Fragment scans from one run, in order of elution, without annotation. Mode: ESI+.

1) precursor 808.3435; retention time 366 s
│ Product m/z │ relative abundance │
│ 125.0009 │ 4 │
│ 184.0737 │ 100 │
│ 185.0766 │ 24 │
│ 186.0780 │ 7 │
│ 806.0243 │ 7 │

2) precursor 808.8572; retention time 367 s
│ Product m/z │ relative abundance │
│ 125.0001 │ 4 │
│ 184.0736 │ 100 │
│ 185.0764 │ 35 │
│ 186.0775 │ 14 │
│ 806.0135 │ 11 │

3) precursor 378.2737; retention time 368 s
│ Product m/z │ relative abundance │
│ 104.1077 │ 3 │
│ 118.9238 │ 3 │
│ 136.9328 │ 17 │
│ 162.9463 │ 16 │
│ 162.9535 │ 7 │
│ 264.2676 │ 9 │
│ 369.2641 │ 5 │
│ 369.2789 │ 23 │
│ 378.2733 │ 100 │

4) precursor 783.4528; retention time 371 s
│ Product m/z │ relative abundance │
│ 86.0985 │ 3 │
│ 125.0004 │ 7 │
│ 184.0738 │ 100 │
│ 185.0761 │ 31 │
│ 781.0898 │ 11 │

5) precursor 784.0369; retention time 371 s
│ Product m/z │ relative abundance │
│ 86.0988 │ 3 │
│ 125.0005 │ 6 │
│ 184.0739 │ 100 │
│ 185.0763 │ 21 │
│ 781.0871 │ 5 │

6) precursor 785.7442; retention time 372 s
│ Product m/z │ relative abundance │
│ 124.9999 │ 4 │
│ 184.0739 │ 100 │
│ 185.0768 │ 41 │
│ 186.0781 │ 30 │
│ 187.0811 │ 4 │
│ 783.0984 │ 7 │

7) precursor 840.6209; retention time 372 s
│ Product m/z │ relative abundance │
│ 184.0735 │ 17 │
│ 782.5698 │ 100 │
│ 840.6208 │ 12 │

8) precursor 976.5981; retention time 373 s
│ Product m/z │ relative abundance │
│ 184.0732 │ 12 │
│ 782.5701 │ 100 │
│ 976.6011 │ 17 │

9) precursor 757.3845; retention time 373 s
│ Product m/z │ relative abundance │
│ 125.0034 │ 5 │
│ 166.0651 │ 2 │
│ 184.0738 │ 100 │
│ 478.3322 │ 7 │
│ 502.3405 │ 4 │
│ 575.5126 │ 12 │

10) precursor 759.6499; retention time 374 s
│ Product m/z │ relative abundance │
│ 86.0984 │ 4 │
│ 125.0002 │ 10 │
│ 184.0735 │ 100 │
│ 184.8557 │ 7 │
│ 184.9679 │ 3 │
│ 185.0755 │ 39 │
│ 496.3381 │ 2 │
│ 497.3422 │ 3 │
│ 757.1674 │ 15 │

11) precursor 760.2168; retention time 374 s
│ Product m/z │ relative abundance │
│ 86.0985 │ 3 │
│ 124.9999 │ 7 │
│ 184.0736 │ 100 │
│ 185.0762 │ 18 │
│ 757.1613 │ 3 │

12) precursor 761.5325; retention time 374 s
│ Product m/z │ relative abundance │
│ 125.0005 │ 3 │
│ 184.0735 │ 100 │
│ 185.0765 │ 40 │
│ 186.0780 │ 25 │
│ 187.0822 │ 3 │
│ 759.1658 │ 4 │

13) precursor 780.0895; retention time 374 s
│ Product m/z │ relative abundance │
│ 125.0002 │ 5 │
│ 184.0721 │ 68 │
│ 184.0950 │ 10 │
│ 185.0753 │ 14 │
│ 597.4945 │ 17 │
│ 721.4758 │ 18 │
│ 758.5697 │ 60 │
│ 759.5783 │ 100 │
│ 760.5574 │ 21 │
│ 760.5949 │ 33 │

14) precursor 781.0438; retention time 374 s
│ Product m/z │ relative abundance │
│ 86.1004 │ 4 │
│ 146.9809 │ 12 │
│ 184.0740 │ 15 │
│ 465.2166 │ 9 │
│ 502.3279 │ 11 │
│ 575.5041 │ 26 │
│ 597.4892 │ 100 │
│ 721.4764 │ 84 │
│ 759.5692 │ 3 │
│ 760.5756 │ 6 │

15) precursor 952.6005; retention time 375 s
│ Product m/z │ relative abundance │
│ 184.0729 │ 17 │
│ 758.5707 │ 100 │
│ 952.5981 │ 21 │

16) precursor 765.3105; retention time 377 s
│ Product m/z │ relative abundance │
│ 184.0740 │ 6 │
│ 579.5304 │ 61 │
│ 580.5244 │ 17 │
│ 580.5466 │ 96 │
│ 623.4923 │ 15 │
│ 623.5089 │ 12 │
│ 624.5073 │ 100 │
│ 624.5494 │ 19 │

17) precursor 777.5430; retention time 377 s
│ Product m/z │ relative abundance │
│ 184.0750 │ 2 │
│ 184.0823 │ 2 │
│ 478.3314 │ 10 │
│ 502.3306 │ 12 │
│ 575.4951 │ 6 │
│ 575.5300 │ 2 │
│ 592.5336 │ 2 │
│ 649.4236 │ 7 │
│ 737.4270 │ 2 │
│ 777.5508 │ 100 │

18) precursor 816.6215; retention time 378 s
│ Product m/z │ relative abundance │
│ 184.0730 │ 18 │
│ 758.5710 │ 100 │
│ 816.6160 │ 23 │

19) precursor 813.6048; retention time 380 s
│ Product m/z │ relative abundance │
│ 184.0722 │ 11 │
│ 185.0769 │ 3 │
│ 186.0791 │ 1 │
│ 341.3069 │ 2 │
│ 342.3073 │ 3 │
│ 627.5356 │ 4 │
│ 628.5375 │ 45 │
│ 811.0009 │ 1 │
│ 813.6115 │ 100 │

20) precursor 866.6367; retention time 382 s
│ Product m/z │ relative abundance │
│ 184.0736 │ 15 │
│ 808.5872 │ 100 │
│ 866.6393 │ 14 │

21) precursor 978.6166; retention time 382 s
│ Product m/z │ relative abundance │
│ 184.0741 │ 11 │
│ 784.5864 │ 100 │
│ 978.6175 │ 25 │

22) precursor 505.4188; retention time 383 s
│ Product m/z │ relative abundance │
│ 165.0912 │ 5 │
│ 167.0708 │ 100 │
│ 179.0697 │ 21 │
│ 399.3585 │ 35 │
│ 427.3616 │ 13 │
│ 431.3531 │ 28 │
│ 433.3665 │ 79 │
│ 433.3960 │ 8 │
│ 445.3689 │ 30 │
│ 503.8454 │ 4 │

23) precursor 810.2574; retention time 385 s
│ Product m/z │ relative abundance │
│ 86.0979 │ 2 │
│ 124.9999 │ 6 │
│ 184.0733 │ 100 │
│ 185.0764 │ 17 │
│ 186.0770 │ 3 │
│ 616.1782 │ 13 │
│ 807.0037 │ 2 │
│ 807.0457 │ 3 │
│ 808.0159 │ 2 │

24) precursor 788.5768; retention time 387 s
│ Product m/z │ relative abundance │
│ 184.0735 │ 70 │
│ 185.0764 │ 23 │
│ 186.0781 │ 23 │
│ 187.0805 │ 3 │
│ 603.5345 │ 100 │
│ 605.4938 │ 15 │
│ 647.5136 │ 8 │
│ 729.4824 │ 51 │
│ 786.0501 │ 4 │
│ 786.1151 │ 6 │

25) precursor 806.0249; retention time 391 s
│ Product m/z │ relative abundance │
│ 184.0742 │ 100 │
│ 185.0770 │ 5 │
│ 622.4813 │ 8 │
│ 622.5059 │ 5 │
│ 747.5006 │ 3 │
│ 780.5393 │ 8 │
│ 784.5880 │ 3 │
│ 806.0291 │ 15 │

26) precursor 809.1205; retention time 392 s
│ Product m/z │ relative abundance │
│ 86.0978 │ 2 │
│ 125.0004 │ 5 │
│ 184.0737 │ 100 │
│ 185.0776 │ 3 │
│ 806.0248 │ 3 │

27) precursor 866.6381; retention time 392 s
│ Product m/z │ relative abundance │
│ 184.0729 │ 13 │
│ 808.5864 │ 100 │
│ 866.6357 │ 14 │

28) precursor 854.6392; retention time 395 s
│ Product m/z │ relative abundance │
│ 184.0721 │ 14 │
│ 795.4894 │ 2 │
│ 796.5834 │ 100 │

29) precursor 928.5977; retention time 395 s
│ Product m/z │ relative abundance │
│ 184.0736 │ 11 │
│ 734.5705 │ 100 │
│ 928.5993 │ 30 │

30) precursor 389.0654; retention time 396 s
│ Product m/z │ relative abundance │
│ 116.9683 │ 34 │
│ 134.9788 │ 5 │
│ 152.9886 │ 3 │
│ 195.0360 │ 100 │
│ 371.0549 │ 17 │
│ 389.0653 │ 6 │

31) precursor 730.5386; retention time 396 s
│ Product m/z │ relative abundance │
│ 184.0718 │ 13 │
│ 589.5222 │ 100 │
│ 730.5480 │ 89 │

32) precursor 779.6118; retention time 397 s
│ Product m/z │ relative abundance │
│ 184.0727 │ 34 │
│ 478.3271 │ 48 │
│ 491.3045 │ 10 │
│ 504.3525 │ 40 │
│ 590.5192 │ 9 │
│ 596.5360 │ 78 │
│ 651.4490 │ 8 │
│ 720.5347 │ 100 │
│ 739.4588 │ 12 │
│ 761.6107 │ 25 │

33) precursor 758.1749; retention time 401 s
│ Product m/z │ relative abundance │
│ 125.0016 │ 6 │
│ 184.0731 │ 100 │

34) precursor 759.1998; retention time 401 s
│ Product m/z │ relative abundance │
│ 60.0830 │ 3 │
│ 184.0735 │ 100 │
│ 185.0787 │ 12 │

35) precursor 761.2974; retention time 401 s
│ Product m/z │ relative abundance │
│ 125.0009 │ 6 │
│ 184.0732 │ 100 │
│ 185.0753 │ 6 │
│ 758.1493 │ 2 │
│ 759.1682 │ 3 │

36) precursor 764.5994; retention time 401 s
│ Product m/z │ relative abundance │
│ 184.0734 │ 5 │
│ 185.0771 │ 2 │
│ 186.0782 │ 2 │
│ 579.5353 │ 100 │
│ 764.5927 │ 32 │

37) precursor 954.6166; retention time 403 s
│ Product m/z │ relative abundance │
│ 125.0006 │ 4 │
│ 184.0737 │ 30 │
│ 524.3713 │ 4 │
│ 651.5346 │ 2 │
│ 760.5848 │ 100 │
│ 834.6014 │ 44 │
│ 954.6218 │ 25 │

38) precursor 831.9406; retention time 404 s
│ Product m/z │ relative abundance │
│ 184.0734 │ 90 │
│ 647.5374 │ 7 │
│ 648.5087 │ 5 │
│ 772.5259 │ 15 │
│ 772.5779 │ 6 │
│ 773.5977 │ 4 │
│ 808.1040 │ 8 │
│ 810.6075 │ 100 │
│ 811.5850 │ 15 │
│ 811.6132 │ 75 │

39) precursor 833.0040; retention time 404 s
│ Product m/z │ relative abundance │
│ 146.9797 │ 9 │
│ 184.0741 │ 24 │
│ 341.3003 │ 7 │
│ 627.5363 │ 5 │
│ 649.5167 │ 91 │
│ 773.5085 │ 100 │
│ 811.6125 │ 6 │
│ 812.6175 │ 9 │
│ 829.9232 │ 5 │

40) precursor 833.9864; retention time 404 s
│ Product m/z │ relative abundance │
│ 184.0735 │ 100 │
│ 649.5208 │ 6 │
│ 650.5213 │ 25 │
│ 774.5131 │ 24 │
│ 797.5165 │ 2 │
│ 810.6024 │ 2 │
│ 830.9130 │ 3 │
│ 831.9399 │ 3 │
│ 831.9702 │ 3 │
│ 832.0109 │ 2 │

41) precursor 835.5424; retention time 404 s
│ Product m/z │ relative abundance │
│ 86.0985 │ 2 │
│ 125.0002 │ 6 │
│ 184.0739 │ 100 │
│ 185.0763 │ 30 │
│ 832.9559 │ 14 │

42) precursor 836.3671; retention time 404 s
│ Product m/z │ relative abundance │
│ 86.0989 │ 2 │
│ 125.0003 │ 5 │
│ 184.0737 │ 100 │
│ 185.0762 │ 23 │
│ 186.0786 │ 4 │
│ 525.3856 │ 2 │
│ 833.9512 │ 4 │

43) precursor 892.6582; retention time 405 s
│ Product m/z │ relative abundance │
│ 184.0733 │ 10 │
│ 526.3271 │ 2 │
│ 832.5681 │ 2 │
│ 834.6021 │ 100 │
│ 892.6472 │ 15 │

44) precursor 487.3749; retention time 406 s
│ Product m/z │ relative abundance │
│ 125.1304 │ 12 │
│ 165.0938 │ 43 │
│ 167.0683 │ 3 │
│ 175.0685 │ 14 │
│ 191.1063 │ 4 │
│ 205.1226 │ 19 │
│ 427.3573 │ 64 │
│ 445.3624 │ 100 │
│ 445.4043 │ 11 │

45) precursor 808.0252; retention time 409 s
│ Product m/z │ relative abundance │
│ 124.9998 │ 15 │
│ 166.0625 │ 5 │
│ 184.0732 │ 100 │
│ 502.3182 │ 3 │
│ 506.3572 │ 8 │
│ 524.3654 │ 11 │
│ 603.5341 │ 12 │
│ 786.5985 │ 86 │
│ 787.6057 │ 15 │
│ 788.6141 │ 8 │

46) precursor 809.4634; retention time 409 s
│ Product m/z │ relative abundance │
│ 125.0004 │ 4 │
│ 184.0730 │ 100 │
│ 626.5198 │ 6 │
│ 749.5171 │ 4 │
│ 750.5161 │ 5 │
│ 750.5530 │ 2 │
│ 786.5971 │ 3 │
│ 791.6382 │ 4 │

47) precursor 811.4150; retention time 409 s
│ Product m/z │ relative abundance │
│ 86.0982 │ 3 │
│ 125.0004 │ 6 │
│ 184.0737 │ 100 │
│ 185.0762 │ 19 │
│ 809.0309 │ 8 │

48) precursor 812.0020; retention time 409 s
│ Product m/z │ relative abundance │
│ 86.0984 │ 4 │
│ 125.0001 │ 12 │
│ 166.0624 │ 2 │
│ 184.0735 │ 100 │
│ 184.8553 │ 5 │
│ 184.9685 │ 2 │
│ 185.0755 │ 35 │
│ 525.3746 │ 2 │
│ 809.0317 │ 11 │

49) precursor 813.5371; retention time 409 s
│ Product m/z │ relative abundance │
│ 124.9996 │ 4 │
│ 184.0735 │ 100 │
│ 185.0763 │ 40 │
│ 186.0776 │ 25 │
│ 187.0808 │ 3 │
│ 811.0303 │ 5 │
│ 811.6003 │ 5 │

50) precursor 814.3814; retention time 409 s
│ Product m/z │ relative abundance │
│ 125.0001 │ 4 │
│ 127.0042 │ 3 │
│ 184.0735 │ 100 │
│ 185.0764 │ 42 │
│ 186.0780 │ 30 │
│ 187.0793 │ 6 │

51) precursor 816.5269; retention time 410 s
│ Product m/z │ relative abundance │
│ 184.0710 │ 56 │
│ 185.0768 │ 38 │
│ 186.0774 │ 78 │
│ 187.0813 │ 16 │
│ 188.0772 │ 11 │
│ 631.5578 │ 10 │
│ 633.5376 │ 100 │

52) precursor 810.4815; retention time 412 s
│ Product m/z │ relative abundance │
│ 86.0987 │ 3 │
│ 125.0005 │ 8 │
│ 184.0739 │ 100 │
│ 184.8554 │ 4 │
│ 524.3718 │ 4 │
│ 808.0333 │ 17 │

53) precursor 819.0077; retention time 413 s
│ Product m/z │ relative abundance │
│ 184.0735 │ 91 │
│ 506.3637 │ 13 │
│ 508.3685 │ 12 │
│ 519.4254 │ 10 │
│ 519.4459 │ 13 │
│ 521.4575 │ 15 │
│ 526.3334 │ 11 │
│ 601.5233 │ 18 │
│ 759.5303 │ 13 │
│ 810.6033 │ 100 │

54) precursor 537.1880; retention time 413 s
│ Product m/z │ relative abundance │
│ 147.0657 │ 20 │
│ 281.0512 │ 84 │
│ 282.0519 │ 100 │
│ 299.0622 │ 9 │
│ 327.9698 │ 23 │
│ 341.0184 │ 11 │
│ 415.0356 │ 14 │
│ 416.0399 │ 35 │
│ 504.1092 │ 64 │
│ 520.1424 │ 43 │

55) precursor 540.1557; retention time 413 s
│ Product m/z │ relative abundance │
│ 281.0538 │ 12 │
│ 282.0395 │ 9 │
│ 282.0533 │ 25 │
│ 283.0502 │ 59 │
│ 329.9648 │ 10 │
│ 417.0370 │ 15 │
│ 419.0312 │ 13 │
│ 507.1019 │ 12 │
│ 523.1398 │ 12 │
│ 540.1583 │ 100 │

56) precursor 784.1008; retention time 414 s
│ Product m/z │ relative abundance │
│ 125.0000 │ 8 │
│ 184.0736 │ 100 │
│ 185.0784 │ 21 │
│ 577.5073 │ 26 │

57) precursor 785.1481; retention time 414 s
│ Product m/z │ relative abundance │
│ 184.0735 │ 100 │
│ 184.0950 │ 11 │
│ 506.3570 │ 25 │

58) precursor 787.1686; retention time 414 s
│ Product m/z │ relative abundance │
│ 86.0979 │ 3 │
│ 125.0002 │ 5 │
│ 184.0732 │ 100 │
│ 784.1135 │ 4 │

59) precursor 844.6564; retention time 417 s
│ Product m/z │ relative abundance │
│ 184.0731 │ 15 │
│ 786.6018 │ 100 │
│ 844.6449 │ 29 │

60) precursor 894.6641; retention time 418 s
│ Product m/z │ relative abundance │
│ 184.0734 │ 18 │
│ 809.5936 │ 7 │
│ 836.6161 │ 100 │
│ 894.6602 │ 14 │

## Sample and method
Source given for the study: Homo sapiens/Rattus norvegicus
Study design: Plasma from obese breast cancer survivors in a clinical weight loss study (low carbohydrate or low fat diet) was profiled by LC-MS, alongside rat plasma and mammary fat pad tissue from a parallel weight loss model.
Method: QTOF positive mode
Dataset: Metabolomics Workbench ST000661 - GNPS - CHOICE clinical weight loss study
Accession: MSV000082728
